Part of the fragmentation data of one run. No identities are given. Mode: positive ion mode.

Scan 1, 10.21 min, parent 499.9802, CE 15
| m/z | rel. int. |
|---|---|
| 499.981 | 100 |
| 452.463 | 10 |
| 448.770 | 10 |
| 386.909 | 13 |
| 357.046 | 14 |
| 344.815 | 14 |
| 335.007 | 10 |
| 323.280 | 18 |
| 310.751 | 10 |
| 184.977 | 12 |

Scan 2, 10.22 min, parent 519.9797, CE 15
| m/z | rel. int. |
|---|---|
| 389.840 | 30 |
| 387.283 | 100 |
| 350.233 | 34 |
| 291.108 | 32 |
| 268.296 | 36 |
| 229.077 | 30 |
| 186.912 | 49 |
| 176.045 | 30 |
| 149.095 | 55 |

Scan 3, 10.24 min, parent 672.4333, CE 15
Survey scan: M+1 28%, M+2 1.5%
| m/z | rel. int. |
|---|---|
| 672.432 | 100 |
| 645.478 | 1 |
| 635.816 | 1 |

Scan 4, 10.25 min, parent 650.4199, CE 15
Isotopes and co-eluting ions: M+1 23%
| m/z | rel. int. |
|---|---|
| 650.420 | 100 |

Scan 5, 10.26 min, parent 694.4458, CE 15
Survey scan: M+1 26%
| m/z | rel. int. |
|---|---|
| 694.447 | 100 |
| 681.872 | 7 |
| 661.382 | 8 |
| 660.169 | 7 |
| 659.419 | 12 |
| 635.878 | 7 |
| 629.425 | 8 |
| 629.406 | 23 |
| 628.913 | 15 |
| 628.904 | 9 |
| 628.409 | 71 |
| 626.681 | 7 |
| 581.997 | 14 |
| 561.557 | 11 |
| 514.133 | 12 |
| 512.507 | 14 |
| 501.296 | 7 |
| 482.584 | 13 |
| 456.792 | 10 |
| 424.702 | 9 |
| 382.785 | 7 |
| 370.397 | 9 |
| 352.904 | 8 |
| 348.310 | 10 |
| 312.300 | 12 |
| 311.305 | 7 |
| 311.295 | 32 |
| 177.016 | 7 |

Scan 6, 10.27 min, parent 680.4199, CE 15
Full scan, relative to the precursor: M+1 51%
| m/z | rel. int. |
|---|---|
| 680.414 | 29 |
| 655.353 | 26 |
| 650.919 | 49 |
| 650.437 | 49 |
| 650.421 | 100 |
| 648.089 | 21 |
| 646.359 | 34 |
| 634.716 | 20 |
| 614.371 | 20 |
| 589.894 | 22 |
| 538.028 | 15 |
| 493.589 | 28 |
| 491.324 | 18 |
| 438.653 | 18 |
| 414.806 | 21 |
| 394.718 | 32 |
| 387.104 | 26 |
| 382.919 | 21 |
| 341.012 | 21 |
| 326.829 | 37 |
| 317.140 | 15 |
| 280.191 | 37 |
| 265.908 | 18 |
| 256.912 | 46 |
| 240.918 | 14 |
| 195.082 | 24 |
| 136.162 | 20 |
| 120.988 | 14 |

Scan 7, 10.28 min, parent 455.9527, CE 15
| m/z | rel. int. |
|---|---|
| 425.292 | 23 |
| 415.272 | 76 |
| 409.404 | 26 |
| 403.064 | 22 |
| 373.687 | 28 |
| 371.182 | 20 |
| 356.816 | 32 |
| 326.919 | 36 |
| 322.864 | 24 |
| 320.118 | 22 |
| 313.104 | 24 |
| 273.078 | 64 |
| 259.194 | 39 |
| 184.892 | 26 |
| 135.004 | 100 |
| 118.087 | 23 |

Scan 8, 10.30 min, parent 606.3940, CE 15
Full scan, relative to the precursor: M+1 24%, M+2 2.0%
| m/z | rel. int. |
|---|---|
| 606.395 | 100 |
| 603.341 | 1 |
| 381.681 | 1 |
| 224.271 | 1 |

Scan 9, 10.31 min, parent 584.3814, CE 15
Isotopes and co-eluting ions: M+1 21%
| m/z | rel. int. |
|---|---|
| 584.837 | 1 |
| 584.422 | 1 |
| 584.381 | 100 |

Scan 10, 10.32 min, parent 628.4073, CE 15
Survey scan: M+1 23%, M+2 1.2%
| m/z | rel. int. |
|---|---|
| 628.415 | 55 |
| 628.398 | 53 |
| 613.197 | 27 |
| 612.434 | 23 |
| 596.380 | 18 |
| 593.869 | 34 |
| 585.387 | 28 |
| 563.362 | 33 |
| 562.378 | 45 |
| 562.366 | 100 |
| 559.035 | 32 |
| 510.261 | 18 |
| 510.029 | 18 |
| 493.128 | 27 |
| 468.548 | 27 |
| 467.660 | 42 |
| 463.303 | 18 |
| 424.923 | 18 |
| 378.956 | 30 |
| 370.402 | 18 |
| 366.793 | 18 |
| 366.338 | 53 |
| 365.420 | 20 |
| 347.055 | 28 |
| 343.967 | 25 |
| 319.221 | 24 |
| 282.056 | 18 |
| 222.958 | 21 |

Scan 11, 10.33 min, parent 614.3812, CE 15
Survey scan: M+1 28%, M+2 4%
| m/z | rel. int. |
|---|---|
| 612.239 | 54 |
| 610.109 | 38 |
| 602.255 | 33 |
| 584.384 | 100 |
| 584.369 | 62 |
| 583.797 | 47 |
| 579.519 | 39 |
| 573.845 | 38 |
| 551.694 | 25 |
| 542.814 | 31 |
| 542.609 | 55 |
| 542.479 | 25 |
| 540.358 | 38 |
| 508.102 | 22 |
| 503.293 | 36 |
| 477.276 | 29 |
| 449.296 | 31 |
| 428.385 | 31 |
| 412.889 | 54 |
| 403.986 | 32 |
| 385.935 | 39 |
| 354.399 | 64 |
| 299.183 | 45 |
| 276.882 | 33 |
| 258.287 | 25 |
| 214.169 | 35 |
| 158.966 | 71 |
| 140.066 | 32 |

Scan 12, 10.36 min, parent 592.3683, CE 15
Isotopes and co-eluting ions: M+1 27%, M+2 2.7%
| m/z | rel. int. |
|---|---|
| 592.363 | 44 |
| 562.369 | 32 |
| 561.242 | 20 |
| 519.074 | 29 |
| 456.918 | 23 |
| 416.930 | 24 |
| 320.864 | 43 |
| 286.776 | 24 |
| 252.875 | 29 |
| 239.236 | 69 |
| 184.892 | 100 |
| 181.083 | 27 |
| 172.917 | 20 |
| 143.009 | 21 |

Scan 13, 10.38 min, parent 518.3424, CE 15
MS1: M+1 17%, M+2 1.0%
| m/z | rel. int. |
|---|---|
| 518.342 | 100 |
| 509.491 | 1 |
| 503.761 | 1 |
| 499.394 | 1 |
| 493.293 | 1 |
| 481.582 | 1 |
| 464.769 | 1 |
| 463.289 | 1 |
| 455.946 | 1 |
| 448.286 | 1 |
| 419.713 | 1 |
| 417.165 | 1 |
| 393.475 | 1 |
| 391.699 | 1 |
| 387.987 | 2 |
| 366.409 | 1 |
| 362.179 | 1 |
| 319.182 | 2 |
| 310.304 | 1 |
| 279.027 | 2 |
| 269.190 | 1 |
| 264.996 | 1 |
| 258.843 | 1 |
| 200.252 | 1 |
| 182.889 | 2 |
| 165.956 | 1 |
| 129.832 | 1 |
| 106.062 | 1 |

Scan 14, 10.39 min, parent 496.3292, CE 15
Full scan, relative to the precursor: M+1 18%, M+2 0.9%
| m/z | rel. int. |
|---|---|
| 496.330 | 100 |
| 493.143 | 1 |
| 487.852 | 1 |
| 481.241 | 1 |
| 476.431 | 1 |
| 474.400 | 1 |
| 473.111 | 1 |
| 454.350 | 1 |
| 452.155 | 1 |
| 444.048 | 1 |
| 435.503 | 1 |
| 429.771 | 1 |
| 419.261 | 1 |
| 413.099 | 1 |
| 408.307 | 1 |
| 407.856 | 1 |
| 390.392 | 1 |
| 351.417 | 1 |
| 350.135 | 1 |
| 330.788 | 1 |
| 302.232 | 1 |
| 272.162 | 1 |
| 264.094 | 1 |
| 234.975 | 1 |
| 230.084 | 1 |
| 228.844 | 1 |
| 202.213 | 1 |
| 158.964 | 1 |

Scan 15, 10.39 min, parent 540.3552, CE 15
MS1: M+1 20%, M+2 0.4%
| m/z | rel. int. |
|---|---|
| 540.361 | 100 |
| 533.304 | 35 |
| 513.351 | 29 |
| 501.695 | 26 |
| 476.166 | 23 |
| 471.051 | 51 |
| 462.005 | 28 |
| 419.734 | 32 |
| 415.400 | 29 |
| 382.694 | 26 |
| 359.878 | 78 |
| 352.926 | 30 |
| 333.274 | 35 |
| 322.992 | 28 |
| 304.864 | 85 |
| 295.150 | 29 |
| 278.237 | 30 |
| 278.174 | 22 |
| 277.982 | 30 |
| 269.165 | 43 |
| 268.848 | 41 |
| 265.794 | 39 |
| 251.215 | 20 |
| 200.861 | 42 |
| 185.889 | 29 |
| 184.890 | 25 |
| 177.080 | 48 |
| 135.081 | 24 |

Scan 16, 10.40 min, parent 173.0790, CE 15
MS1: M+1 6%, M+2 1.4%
| m/z | rel. int. |
|---|---|
| 132.080 | 100 |
| 132.069 | 43 |
| 131.060 | 46 |
| 119.062 | 56 |
| 117.059 | 86 |

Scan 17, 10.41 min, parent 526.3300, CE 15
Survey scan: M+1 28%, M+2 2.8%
| m/z | rel. int. |
|---|---|
| 488.820 | 26 |
| 487.594 | 100 |
| 472.368 | 42 |
| 434.846 | 39 |
| 434.268 | 24 |
| 376.807 | 35 |
| 367.202 | 41 |
| 286.186 | 38 |
| 260.864 | 57 |
| 256.884 | 30 |
| 254.048 | 27 |
| 250.149 | 19 |
| 189.050 | 30 |
| 185.890 | 20 |
| 168.134 | 20 |

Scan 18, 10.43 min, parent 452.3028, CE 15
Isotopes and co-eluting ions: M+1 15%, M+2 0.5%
| m/z | rel. int. |
|---|---|
| 452.301 | 100 |
| 445.401 | 9 |
| 419.288 | 7 |
| 417.098 | 8 |
| 416.669 | 18 |
| 413.429 | 7 |
| 411.235 | 10 |
| 408.112 | 11 |
| 398.313 | 7 |
| 395.833 | 15 |
| 382.069 | 9 |
| 381.248 | 10 |
| 372.147 | 7 |
| 365.940 | 7 |
| 361.867 | 7 |
| 329.672 | 9 |
| 300.137 | 11 |
| 292.287 | 11 |
| 276.270 | 10 |
| 259.797 | 9 |
| 253.269 | 10 |
| 244.728 | 7 |
| 180.017 | 8 |
| 174.214 | 10 |
| 145.144 | 7 |
| 133.828 | 8 |
| 130.085 | 7 |
| 126.152 | 7 |

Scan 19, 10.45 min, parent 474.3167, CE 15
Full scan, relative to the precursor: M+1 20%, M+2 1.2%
| m/z | rel. int. |
|---|---|
| 474.318 | 100 |
| 463.844 | 33 |
| 430.764 | 27 |
| 430.296 | 37 |
| 399.304 | 20 |
| 357.845 | 42 |
| 332.207 | 42 |
| 312.872 | 29 |
| 290.789 | 25 |
| 271.986 | 23 |
| 219.143 | 33 |
| 167.039 | 28 |
| 158.959 | 24 |
| 135.002 | 29 |

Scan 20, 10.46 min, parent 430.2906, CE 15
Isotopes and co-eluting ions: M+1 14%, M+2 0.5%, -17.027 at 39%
| m/z | rel. int. |
|---|---|
| 430.293 | 100 |
| 415.234 | 30 |
| 396.202 | 16 |
| 393.968 | 20 |
| 391.138 | 15 |
| 370.137 | 15 |
| 323.351 | 18 |
| 316.189 | 20 |
| 311.304 | 15 |
| 309.151 | 15 |
| 266.148 | 15 |
| 158.964 | 20 |

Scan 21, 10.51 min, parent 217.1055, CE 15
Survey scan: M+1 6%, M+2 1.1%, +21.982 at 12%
| m/z | rel. int. |
|---|---|
| 217.106 | 42 |
| 204.083 | 100 |
| 191.026 | 97 |
| 177.140 | 39 |
| 159.093 | 45 |
| 145.065 | 45 |
| 144.082 | 84 |
| 143.075 | 52 |
| 136.086 | 55 |
| 135.090 | 95 |
| 134.098 | 68 |
| 134.070 | 89 |
| 125.086 | 45 |
| 122.085 | 63 |
| 121.091 | 58 |
| 115.052 | 66 |
| 106.066 | 50 |

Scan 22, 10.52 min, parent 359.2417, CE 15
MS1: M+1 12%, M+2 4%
| m/z | rel. int. |
|---|---|
| 359.239 | 100 |
| 315.924 | 3 |
| 303.178 | 3 |
| 269.305 | 3 |
| 253.046 | 6 |
| 251.118 | 11 |
| 227.061 | 4 |
| 224.033 | 4 |
| 192.103 | 11 |
| 184.981 | 6 |
| 119.053 | 6 |

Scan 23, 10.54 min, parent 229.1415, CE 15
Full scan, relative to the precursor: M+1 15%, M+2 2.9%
| m/z | rel. int. |
|---|---|
| 229.142 | 100 |
| 214.134 | 73 |
| 204.128 | 57 |
| 189.117 | 44 |
| 172.090 | 49 |
| 172.085 | 66 |
| 149.083 | 40 |
| 143.062 | 40 |
| 141.077 | 54 |
| 141.072 | 70 |
| 135.108 | 38 |

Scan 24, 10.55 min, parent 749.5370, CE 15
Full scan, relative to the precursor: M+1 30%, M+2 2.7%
| m/z | rel. int. |
|---|---|
| 749.528 | 89 |
| 744.134 | 67 |
| 717.216 | 60 |
| 692.268 | 35 |
| 662.293 | 51 |
| 548.086 | 35 |
| 545.905 | 44 |
| 530.764 | 47 |
| 411.118 | 37 |
| 343.130 | 100 |
| 309.945 | 60 |
| 273.184 | 56 |
| 216.923 | 42 |

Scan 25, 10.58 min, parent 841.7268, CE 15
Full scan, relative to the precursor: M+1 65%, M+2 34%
| m/z | rel. int. |
|---|---|
| 841.726 | 100 |
| 805.326 | 3 |
| 782.348 | 4 |
| 729.269 | 3 |
| 726.740 | 3 |
| 681.252 | 3 |
| 661.318 | 3 |
| 607.313 | 3 |
| 600.989 | 4 |
| 593.373 | 4 |
| 589.355 | 3 |
| 585.483 | 4 |
| 571.622 | 3 |
| 571.464 | 4 |
| 567.370 | 6 |
| 562.712 | 4 |
| 555.607 | 3 |
| 545.458 | 4 |
| 537.490 | 4 |
| 518.768 | 4 |
| 440.838 | 3 |
| 402.222 | 4 |
| 334.863 | 5 |
| 326.988 | 4 |
| 313.275 | 4 |
| 288.129 | 4 |
| 246.133 | 3 |
| 183.912 | 3 |

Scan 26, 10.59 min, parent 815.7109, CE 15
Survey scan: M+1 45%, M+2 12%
| m/z | rel. int. |
|---|---|
| 815.723 | 25 |
| 815.702 | 100 |
| 772.672 | 6 |
| 753.368 | 9 |
| 734.035 | 6 |
| 688.782 | 6 |
| 682.935 | 5 |
| 664.639 | 8 |
| 662.613 | 7 |
| 621.227 | 15 |
| 612.418 | 6 |
| 594.960 | 5 |
| 594.458 | 5 |
| 573.483 | 22 |
| 553.068 | 5 |
| 541.090 | 5 |
| 537.481 | 5 |
| 524.823 | 5 |
| 493.317 | 12 |
| 490.777 | 13 |
| 409.171 | 7 |
| 397.804 | 7 |
| 395.841 | 8 |
| 375.831 | 8 |
| 363.911 | 8 |
| 292.135 | 9 |
| 291.205 | 6 |
| 227.969 | 6 |

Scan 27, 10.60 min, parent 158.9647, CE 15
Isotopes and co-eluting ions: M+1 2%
| m/z | rel. int. |
|---|---|
| 143.059 | 100 |
| 134.070 | 62 |
| 123.081 | 52 |
| 118.065 | 73 |

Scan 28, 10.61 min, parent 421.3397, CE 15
| m/z | rel. int. |
|---|---|
| 421.335 | 81 |
| 352.137 | 56 |
| 314.959 | 100 |
| 249.742 | 59 |
| 244.098 | 70 |
| 226.950 | 56 |
| 211.036 | 70 |
| 161.017 | 56 |
| 135.044 | 52 |
| 124.116 | 89 |

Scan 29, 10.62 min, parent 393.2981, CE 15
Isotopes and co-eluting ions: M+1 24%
| m/z | rel. int. |
|---|---|
| 393.298 | 100 |
| 384.259 | 4 |
| 377.783 | 7 |
| 377.452 | 6 |
| 373.931 | 5 |
| 364.708 | 5 |
| 359.673 | 5 |
| 340.054 | 5 |
| 340.047 | 5 |
| 339.276 | 10 |
| 333.729 | 6 |
| 327.323 | 6 |
| 321.090 | 6 |
| 315.887 | 5 |
| 311.189 | 7 |
| 301.010 | 5 |
| 281.172 | 6 |
| 276.966 | 5 |
| 268.148 | 6 |
| 244.251 | 6 |
| 227.171 | 5 |
| 215.955 | 5 |
| 202.220 | 6 |
| 188.182 | 5 |
| 175.791 | 9 |
| 160.129 | 4 |
| 152.177 | 5 |
| 117.011 | 5 |

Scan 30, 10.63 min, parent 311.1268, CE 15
| m/z | rel. int. |
|---|---|
| 287.137 | 50 |
| 282.050 | 43 |
| 272.728 | 50 |
| 271.192 | 100 |
| 269.253 | 36 |
| 269.165 | 57 |
| 268.264 | 43 |
| 254.198 | 43 |
| 238.906 | 38 |
| 232.851 | 45 |
| 216.143 | 43 |
| 174.056 | 98 |
| 146.084 | 43 |
| 136.087 | 33 |

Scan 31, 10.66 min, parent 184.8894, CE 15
| m/z | rel. int. |
|---|---|
| 172.102 | 68 |
| 171.078 | 68 |
| 160.088 | 61 |
| 155.071 | 54 |
| 111.011 | 100 |

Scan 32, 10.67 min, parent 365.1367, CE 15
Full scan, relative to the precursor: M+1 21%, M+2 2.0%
| m/z | rel. int. |
|---|---|
| 301.122 | 100 |
| 200.866 | 56 |
| 147.097 | 92 |

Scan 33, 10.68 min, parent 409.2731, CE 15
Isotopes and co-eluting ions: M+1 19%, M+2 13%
| m/z | rel. int. |
|---|---|
| 381.247 | 42 |
| 367.152 | 26 |
| 361.135 | 33 |
| 344.134 | 100 |
| 343.137 | 33 |
| 327.078 | 33 |
| 311.170 | 51 |
| 259.263 | 44 |
| 222.909 | 44 |

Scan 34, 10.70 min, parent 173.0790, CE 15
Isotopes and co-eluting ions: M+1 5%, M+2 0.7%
| m/z | rel. int. |
|---|---|
| 173.081 | 46 |
| 164.117 | 92 |
| 159.965 | 54 |
| 158.097 | 54 |
| 157.092 | 38 |
| 157.050 | 72 |
| 155.100 | 44 |
| 143.074 | 46 |
| 142.161 | 38 |
| 136.021 | 38 |
| 133.065 | 90 |
| 132.080 | 100 |
| 127.053 | 38 |
| 125.108 | 77 |
| 119.950 | 44 |
| 118.063 | 74 |
| 117.045 | 59 |
| 115.054 | 67 |
| 102.097 | 41 |

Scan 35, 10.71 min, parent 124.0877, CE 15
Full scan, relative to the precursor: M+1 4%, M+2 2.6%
| m/z | rel. int. |
|---|---|
| 124.089 | 100 |
| 114.485 | 28 |

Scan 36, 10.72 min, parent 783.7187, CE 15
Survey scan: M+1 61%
| m/z | rel. int. |
|---|---|
| 783.721 | 100 |
| 759.708 | 2 |
| 743.860 | 2 |
| 737.584 | 2 |
| 720.347 | 1 |
| 695.443 | 1 |
| 688.338 | 2 |
| 687.336 | 2 |
| 634.928 | 2 |
| 592.848 | 1 |
| 591.984 | 1 |
| 586.456 | 2 |
| 543.069 | 1 |
| 539.799 | 1 |
| 527.330 | 1 |
| 523.478 | 2 |
| 517.852 | 1 |
| 491.561 | 1 |
| 462.856 | 1 |
| 421.182 | 1 |
| 387.198 | 1 |
| 380.280 | 2 |
| 343.734 | 1 |
| 310.838 | 1 |
| 251.286 | 2 |
| 243.743 | 2 |
| 209.076 | 1 |
| 123.118 | 1 |

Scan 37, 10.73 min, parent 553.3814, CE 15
| m/z | rel. int. |
|---|---|
| 553.379 | 100 |
| 546.229 | 4 |
| 542.477 | 10 |
| 538.779 | 8 |
| 530.355 | 5 |
| 511.230 | 3 |
| 509.725 | 8 |
| 503.706 | 5 |
| 468.224 | 4 |
| 458.686 | 4 |
| 446.102 | 4 |
| 438.385 | 3 |
| 412.740 | 4 |
| 412.462 | 4 |
| 392.372 | 4 |
| 371.016 | 5 |
| 367.887 | 5 |
| 346.102 | 7 |
| 345.340 | 8 |
| 293.108 | 4 |
| 149.022 | 6 |

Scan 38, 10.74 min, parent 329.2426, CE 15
| m/z | rel. int. |
|---|---|
| 282.244 | 69 |
| 271.137 | 84 |
| 244.890 | 47 |
| 240.274 | 91 |
| 237.033 | 47 |
| 234.097 | 81 |
| 151.109 | 100 |

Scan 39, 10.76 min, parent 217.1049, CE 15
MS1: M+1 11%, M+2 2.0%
| m/z | rel. int. |
|---|---|
| 217.103 | 54 |
| 208.848 | 33 |
| 207.173 | 23 |
| 206.141 | 27 |
| 203.208 | 20 |
| 202.173 | 25 |
| 198.903 | 24 |
| 198.813 | 36 |
| 197.056 | 21 |
| 189.892 | 18 |
| 189.034 | 20 |
| 187.149 | 33 |
| 178.163 | 100 |
| 176.004 | 25 |
| 171.015 | 23 |
| 170.945 | 24 |
| 161.018 | 40 |
| 160.117 | 35 |
| 160.087 | 37 |
| 154.818 | 36 |
| 148.075 | 29 |
| 148.002 | 25 |
| 137.882 | 18 |
| 130.065 | 27 |
| 124.159 | 26 |
| 122.091 | 21 |
| 104.881 | 31 |
| 100.860 | 23 |

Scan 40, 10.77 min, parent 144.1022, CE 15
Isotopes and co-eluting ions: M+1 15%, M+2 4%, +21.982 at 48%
| m/z | rel. int. |
|---|---|
| 144.100 | 100 |
| 103.956 | 39 |
| 103.054 | 27 |

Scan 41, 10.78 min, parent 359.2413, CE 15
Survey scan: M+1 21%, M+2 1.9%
| m/z | rel. int. |
|---|---|
| 359.241 | 100 |
| 342.315 | 7 |
| 337.339 | 10 |
| 333.958 | 5 |
| 332.125 | 5 |
| 321.208 | 4 |
| 317.069 | 9 |
| 306.159 | 8 |
| 303.147 | 9 |
| 286.989 | 4 |
| 255.164 | 4 |
| 246.061 | 9 |
| 224.033 | 4 |
| 212.083 | 14 |
| 188.106 | 6 |
| 185.889 | 6 |
| 121.074 | 5 |

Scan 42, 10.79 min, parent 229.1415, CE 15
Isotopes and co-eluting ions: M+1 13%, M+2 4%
| m/z | rel. int. |
|---|---|
| 229.145 | 57 |
| 213.115 | 100 |
| 200.145 | 57 |
| 188.111 | 33 |
| 178.080 | 62 |
| 170.089 | 62 |
| 163.010 | 33 |
| 160.087 | 74 |
| 142.088 | 52 |
| 132.078 | 33 |
| 130.065 | 48 |

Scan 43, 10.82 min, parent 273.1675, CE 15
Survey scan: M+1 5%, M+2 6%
| m/z | rel. int. |
|---|---|
| 273.167 | 100 |
| 214.135 | 8 |
| 180.080 | 8 |
| 177.124 | 12 |
| 171.081 | 11 |
| 169.079 | 10 |
| 154.073 | 11 |
| 146.100 | 11 |

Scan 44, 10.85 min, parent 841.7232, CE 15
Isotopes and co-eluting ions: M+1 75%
| m/z | rel. int. |
|---|---|
| 841.727 | 100 |
| 811.932 | 6 |
| 796.302 | 4 |
| 713.159 | 2 |
| 663.855 | 3 |
| 647.766 | 3 |
| 613.526 | 4 |
| 585.482 | 5 |
| 577.519 | 3 |
| 575.925 | 3 |
| 564.521 | 3 |
| 553.262 | 3 |
| 549.803 | 2 |
| 533.672 | 3 |
| 494.692 | 2 |
| 474.205 | 4 |
| 452.477 | 4 |
| 437.079 | 4 |
| 429.418 | 4 |
| 419.872 | 3 |
| 407.851 | 3 |
| 404.277 | 4 |
| 399.963 | 3 |
| 329.363 | 4 |
| 293.760 | 3 |
| 265.184 | 3 |
| 240.917 | 4 |
| 161.135 | 3 |

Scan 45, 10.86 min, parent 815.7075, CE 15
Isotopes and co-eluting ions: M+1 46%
| m/z | rel. int. |
|---|---|
| 815.705 | 100 |
| 783.881 | 4 |
| 677.496 | 3 |
| 674.609 | 3 |
| 587.499 | 5 |
| 576.144 | 4 |
| 566.511 | 4 |
| 560.489 | 4 |
| 560.470 | 6 |
| 560.431 | 4 |
| 551.508 | 7 |
| 551.497 | 7 |
| 527.803 | 3 |
| 495.733 | 3 |
| 493.189 | 4 |
| 474.944 | 4 |
| 468.388 | 3 |
| 455.129 | 3 |
| 430.860 | 3 |
| 418.997 | 3 |
| 378.297 | 6 |
| 357.869 | 4 |
| 328.850 | 3 |
| 314.657 | 3 |
| 308.304 | 5 |
| 216.920 | 4 |
| 197.907 | 4 |
| 189.164 | 3 |

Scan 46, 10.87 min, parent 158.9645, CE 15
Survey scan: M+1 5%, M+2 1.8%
| m/z | rel. int. |
|---|---|
| 145.079 | 89 |
| 120.068 | 100 |
| 119.061 | 89 |

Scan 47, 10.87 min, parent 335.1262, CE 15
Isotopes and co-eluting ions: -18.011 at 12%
| m/z | rel. int. |
|---|---|
| 332.382 | 40 |
| 295.313 | 100 |
| 278.164 | 25 |
| 255.154 | 36 |
| 237.222 | 49 |
| 226.213 | 30 |
| 214.096 | 41 |
| 172.087 | 41 |
| 149.137 | 95 |
| 123.119 | 30 |
| 109.105 | 48 |

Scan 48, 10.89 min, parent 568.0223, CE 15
| m/z | rel. int. |
|---|---|
| 568.022 | 100 |
| 555.147 | 28 |
| 552.412 | 22 |
| 523.668 | 16 |
| 489.364 | 20 |
| 466.103 | 26 |
| 461.985 | 17 |
| 423.011 | 17 |
| 420.923 | 19 |
| 418.467 | 17 |
| 396.487 | 18 |
| 384.292 | 19 |
| 368.075 | 30 |
| 367.941 | 18 |
| 350.008 | 16 |
| 335.912 | 22 |
| 334.783 | 16 |
| 332.787 | 18 |
| 322.173 | 24 |
| 312.938 | 16 |
| 301.928 | 28 |
| 289.187 | 16 |
| 268.128 | 19 |
| 244.220 | 25 |
| 189.022 | 18 |
| 164.008 | 16 |
| 139.939 | 16 |
| 114.044 | 18 |

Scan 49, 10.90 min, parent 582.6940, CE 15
| m/z | rel. int. |
|---|---|
| 582.694 | 100 |
| 559.800 | 18 |
| 552.984 | 19 |
| 538.550 | 22 |
| 528.624 | 32 |
| 469.239 | 17 |
| 455.490 | 26 |
| 446.298 | 21 |
| 405.932 | 32 |
| 400.714 | 27 |
| 397.284 | 18 |
| 396.069 | 15 |
| 395.952 | 15 |
| 378.888 | 15 |
| 350.304 | 25 |
| 311.298 | 20 |
| 292.127 | 18 |
| 289.959 | 18 |
| 256.895 | 25 |
| 226.946 | 15 |
| 222.993 | 23 |
| 203.839 | 25 |
| 184.891 | 33 |
| 159.856 | 16 |
| 151.905 | 15 |
| 150.923 | 27 |
| 107.967 | 28 |
| 104.994 | 28 |

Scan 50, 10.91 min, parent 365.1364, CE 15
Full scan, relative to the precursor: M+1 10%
| m/z | rel. int. |
|---|---|
| 365.134 | 90 |
| 346.186 | 48 |
| 319.221 | 87 |
| 293.178 | 48 |
| 168.054 | 74 |
| 161.021 | 77 |
| 160.072 | 52 |
| 159.094 | 100 |
| 135.913 | 48 |
| 117.071 | 84 |

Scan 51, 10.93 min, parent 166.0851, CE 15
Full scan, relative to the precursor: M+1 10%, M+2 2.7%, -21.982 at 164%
| m/z | rel. int. |
|---|---|
| 151.028 | 73 |
| 150.107 | 100 |
| 143.087 | 54 |
| 124.086 | 57 |
| 124.050 | 41 |
| 123.094 | 74 |
| 123.091 | 33 |

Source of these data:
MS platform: Waters SYNAPT G2-S
